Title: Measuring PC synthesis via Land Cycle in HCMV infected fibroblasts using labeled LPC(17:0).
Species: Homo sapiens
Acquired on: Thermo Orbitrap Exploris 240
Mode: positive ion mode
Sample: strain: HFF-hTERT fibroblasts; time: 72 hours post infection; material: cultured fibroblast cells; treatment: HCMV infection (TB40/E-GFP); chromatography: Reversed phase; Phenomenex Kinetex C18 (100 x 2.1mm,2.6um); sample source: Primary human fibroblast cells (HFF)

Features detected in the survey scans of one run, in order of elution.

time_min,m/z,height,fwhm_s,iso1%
8.23,900.6496,1.6e5,5,-
8.23,868.6029,1.6e5,20,-
8.23,838.6856,1.4e5,13,-
8.23,648.6286,1.3e5,5,-
8.23,835.5255,1.0e5,6,-
8.23,371.1012,9.5e4,27,-
8.23,358.3680,6.8e4,4,-
8.25,842.5633,4.5e5,5,56
8.25,1138.8177,1.9e5,3,77
8.25,847.6234,1.6e5,21,-
8.25,1161.8015,1.2e5,4,-
8.25,910.5505,1.0e5,3,-
8.25,771.5711,6.5e4,6,-
8.25,846.6357,5.9e4,8,-
8.26,1294.3631,2.5e5,3,97
8.26,355.0700,6.6e4,5,-
8.26,221.1172,6.4e4,6,-
8.26,363.1566,6.4e4,6,-
8.27,805.5923,1.4e5,4,-
8.29,825.6835,3.8e5,11,-
8.29,760.6209,3.3e5,12,-
8.29,804.6365,2.3e5,13,-
8.29,877.6365,2.3e5,11,-
8.29,825.6192,2.1e5,12,-
8.29,660.5559,1.6e5,3,-
8.29,626.5868,1.4e5,6,-
8.29,507.3655,8.3e4,6,-
8.29,420.2187,7.2e4,6,-
8.30,790.5717,1.2e5,8,62
8.30,569.3663,7.9e4,7,-
8.30,644.5972,7.8e4,6,-
8.30,660.6137,7.4e4,6,-
8.30,846.5967,7.1e4,7,-
8.32,778.5718,3.9e5,10,46
8.32,846.6207,3.2e5,22,-
8.32,852.6453,2.9e5,17,-
8.32,823.1311,1.5e5,11,157
8.32,800.5533,1.1e5,6,-
8.32,914.6617,9.7e4,6,-
8.32,521.3666,9.6e4,3,-
8.32,632.5973,8.8e4,4,-
8.32,448.2693,7.9e4,22,-
8.32,467.2619,6.4e4,7,-
8.33,786.6805,2.7e5,4,-
8.33,826.6864,2.4e5,11,29
8.33,808.6638,2.1e5,7,61
8.33,761.6235,1.8e5,15,71
8.33,823.1588,1.5e5,7,-
8.33,780.6337,1.4e5,5,-
8.33,279.0932,9.6e4,51,-
8.34,796.5823,5.0e5,7,39
8.34,822.6360,4.6e5,23,51
8.34,636.5559,3.5e5,6,40
8.34,641.5113,2.6e5,6,58
8.34,720.6496,2.0e5,6,-
8.34,837.6989,1.1e5,3,-
8.34,886.6283,8.9e4,11,-
8.36,696.6132,6.2e5,5,47
8.36,1215.9912,5.7e5,3,66
8.36,641.5458,5.7e5,4,-
8.36,597.5087,4.2e5,5,44
8.36,890.6619,3.8e5,17,-
8.36,851.6387,3.3e5,10,-
8.36,203.0811,3.2e5,10,-
8.36,839.6788,2.8e5,9,75
8.36,594.5818,2.8e5,4,-
8.36,601.5191,2.7e5,4,-
8.36,1000.7649,2.7e5,4,-
8.36,687.4776,2.7e5,4,39
8.36,853.6496,1.8e5,15,-
8.36,203.0855,1.8e5,10,-
8.36,858.6780,1.7e5,4,-
8.36,878.6403,1.7e5,11,-
8.36,776.6049,1.6e5,7,-
8.36,972.6434,1.5e5,12,-
8.36,965.6228,1.5e5,12,-
8.36,426.3194,1.4e5,13,-
8.36,810.6360,1.2e5,16,-
8.36,377.1958,9.1e4,11,-
8.36,871.6198,7.8e4,6,-
8.36,744.5529,7.0e4,7,-
8.36,642.3425,6.0e4,7,-
8.37,893.6234,3.2e5,14,78
8.37,829.6502,3.2e5,17,-
8.37,616.5633,2.1e5,4,-
8.37,818.5635,1.9e5,4,-
8.37,595.5853,1.9e5,3,-
8.37,1244.0249,1.7e5,3,-
8.37,1056.2750,1.5e5,4,97
8.37,843.6553,1.4e5,12,-
8.37,955.6149,1.2e5,11,-
8.37,670.5613,1.1e5,3,-
8.37,812.6423,9.8e4,4,-
8.37,560.4791,9.7e4,45,-
8.37,737.7123,9.5e4,4,-
8.37,601.4861,9.4e4,55,-
8.37,780.5518,7.4e4,12,-
8.38,806.6050,3.9e5,7,53
8.38,749.6246,2.6e5,14,-
8.38,836.1663,2.6e5,11,-
8.38,872.6365,2.5e5,27,54
8.38,830.7062,2.5e5,3,31
8.38,742.6185,1.4e5,3,-
8.38,800.6416,1.1e5,18,-
8.38,933.6320,1.1e5,9,69
8.38,467.2211,8.6e4,34,-
8.38,879.6722,8.4e4,12,-
8.38,286.3014,7.4e4,8,-
8.40,920.6423,3.8e5,14,53
8.40,812.6969,2.7e5,5,-
8.40,897.6356,2.5e5,12,65
8.40,724.6444,2.4e5,5,38
8.40,971.6395,2.2e5,13,-
8.40,766.5715,1.8e5,14,-
8.40,625.5398,1.3e5,6,-
8.40,853.6933,9.4e4,4,-
8.40,966.6263,9.2e4,11,-
8.41,820.6628,6.5e5,4,51
8.41,798.6806,5.6e5,5,69
8.41,663.4955,4.3e5,5,59
8.41,822.5978,2.8e5,7,61
8.41,806.6493,2.5e5,7,47
8.41,891.6653,2.4e5,18,-
8.41,669.5772,2.0e5,6,-
8.41,828.5875,1.6e5,9,41
8.41,780.6699,1.3e5,3,-
8.41,890.7427,8.7e4,4,-
8.41,563.4136,6.7e4,7,-
8.42,620.5973,6.6e5,7,43
8.42,586.5403,6.4e5,5,38
8.42,656.6187,1.2e5,4,-
8.42,835.5259,8.0e4,21,-
8.44,670.6340,6.6e5,4,40
8.44,748.6216,5.2e5,14,-
8.44,842.6530,4.9e5,15,-
8.44,721.7175,1.8e5,7,51
8.44,607.4697,1.2e5,4,-
8.44,614.5714,8.3e4,5,-
8.44,569.3664,7.6e4,7,-
8.44,640.5507,6.3e4,26,-
8.45,828.6470,7.1e5,14,-
8.45,551.5509,5.1e5,4,39
8.45,824.6967,2.7e5,4,49
8.45,846.6776,2.5e5,4,47
8.45,652.6711,1.7e5,4,-
8.45,806.5679,8.5e4,20,-
8.46,341.2685,8.6e4,14,-
8.48,763.7279,6.7e5,5,51
8.48,867.6655,6.1e5,18,35
8.48,684.5896,5.1e5,5,39
8.48,380.3522,3.7e5,5,-
8.48,756.6340,2.8e5,6,54
8.48,749.7119,2.0e5,4,51
8.48,844.5790,1.3e5,7,-
8.48,830.6537,1.0e5,11,-
8.48,698.6652,7.7e4,4,-
8.48,420.2188,7.1e4,27,-
8.48,484.2752,5.7e4,5,-
8.49,840.7268,1.2e5,5,-
8.49,619.5270,1.2e5,7,-
8.49,578.5868,9.6e4,4,-
8.49,756.5521,6.3e4,14,-
8.49,832.5823,6.0e4,6,-
8.51,804.5872,4.1e5,7,56
8.51,579.5345,1.6e5,4,-
8.51,862.6839,8.5e4,11,-
8.51,832.6207,6.6e4,7,-
8.51,869.6061,6.3e4,7,-
8.52,596.5974,2.9e5,4,33
8.52,339.2893,2.4e5,4,-
8.52,1164.8334,2.3e5,4,69
8.52,633.4852,1.8e5,3,-
8.52,776.6427,1.3e5,18,-
8.52,682.6338,1.2e5,4,-
8.52,766.6549,1.1e5,11,-
8.52,654.6028,1.1e5,4,-
8.52,634.6129,1.0e5,4,-
8.52,221.1172,8.0e4,36,-
8.52,827.5725,7.1e4,6,-
8.52,889.6483,6.9e4,11,-
8.52,593.4659,5.8e4,6,-
8.53,1369.3833,2.9e5,4,82
8.53,1186.8157,1.2e5,4,79
8.53,507.3655,6.2e4,7,-
8.55,747.7334,6.6e5,4,45
8.55,773.7288,2.0e5,4,70
8.55,694.5904,1.2e5,3,-
8.55,733.7175,1.2e5,4,-
8.55,684.5686,1.1e5,3,-
8.55,673.6124,7.1e4,3,-
8.55,822.6808,6.5e4,20,81
8.55,312.3261,6.0e4,15,-
8.55,451.3612,5.0e4,16,-
8.56,850.6308,2.0e5,6,-
8.56,652.6237,9.4e4,9,-
8.56,819.6560,8.3e4,13,-
8.57,823.6654,4.1e5,11,45
8.59,622.6131,1.7e5,4,-
8.59,791.6362,6.9e4,15,-
8.59,718.5385,5.5e4,11,-
